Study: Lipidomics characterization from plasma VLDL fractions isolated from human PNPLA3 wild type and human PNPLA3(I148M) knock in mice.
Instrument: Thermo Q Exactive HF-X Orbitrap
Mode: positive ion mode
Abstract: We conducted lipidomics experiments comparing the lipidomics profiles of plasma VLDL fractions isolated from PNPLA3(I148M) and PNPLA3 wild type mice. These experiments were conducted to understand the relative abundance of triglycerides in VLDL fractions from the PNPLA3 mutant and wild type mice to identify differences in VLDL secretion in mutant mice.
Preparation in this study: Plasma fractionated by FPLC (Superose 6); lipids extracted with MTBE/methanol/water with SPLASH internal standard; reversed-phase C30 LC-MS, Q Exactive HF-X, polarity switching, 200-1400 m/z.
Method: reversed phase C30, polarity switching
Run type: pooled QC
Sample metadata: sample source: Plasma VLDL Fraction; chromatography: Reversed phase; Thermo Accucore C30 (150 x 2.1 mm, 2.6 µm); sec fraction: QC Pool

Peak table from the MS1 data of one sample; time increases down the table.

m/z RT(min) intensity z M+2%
256.1755 14.56 3.8e5 - -
679.6356 14.56 3.7e5 - -
333.1881 14.56 2.8e5 - -
745.6923 14.56 2.6e5 - -
567.4922 14.56 2.2e5 - -
787.5190 14.57 8.6e5 - -
1048.9750 14.57 7.8e5 1 -
663.6402 14.57 6.6e5 - -
1021.9599 14.57 6.0e5 - -
224.8434 14.57 4.3e5 - -
388.2541 14.57 2.6e5 - -
232.1541 14.57 2.4e5 - -
681.5975 14.57 2.3e5 - -
245.1176 14.57 2.2e5 - -
876.5698 14.59 4.1e5 - -
1138.0441 14.59 3.9e5 1 -
443.3342 14.59 3.9e5 - -
564.5565 14.59 2.8e5 - -
301.4881 14.59 2.6e5 - -
274.2010 14.59 2.6e5 - -
305.0288 14.59 2.1e5 - -
343.1537 14.59 2.1e5 - -
412.7774 14.60 4.4e5 - -
798.0927 14.60 3.6e5 2 -
761.6874 14.60 3.3e5 - -
824.5560 14.60 3.1e5 - -
726.6924 14.60 2.4e5 - -
226.1297 14.60 2.2e5 - -
739.5711 14.62 7.8e5 - -
747.5227 14.62 7.0e5 - -
746.6602 14.62 6.7e5 - -
870.5533 14.62 3.7e5 - -
785.6881 14.62 3.5e5 - -
1572.1956 14.62 3.2e5 - -
542.4268 14.62 2.6e5 - -
313.1982 14.62 2.5e5 - -
747.5656 14.62 2.4e5 - -
875.7568 14.63 4.1e5 - -
751.6335 14.63 3.9e5 - -
541.4510 14.63 2.2e5 - -
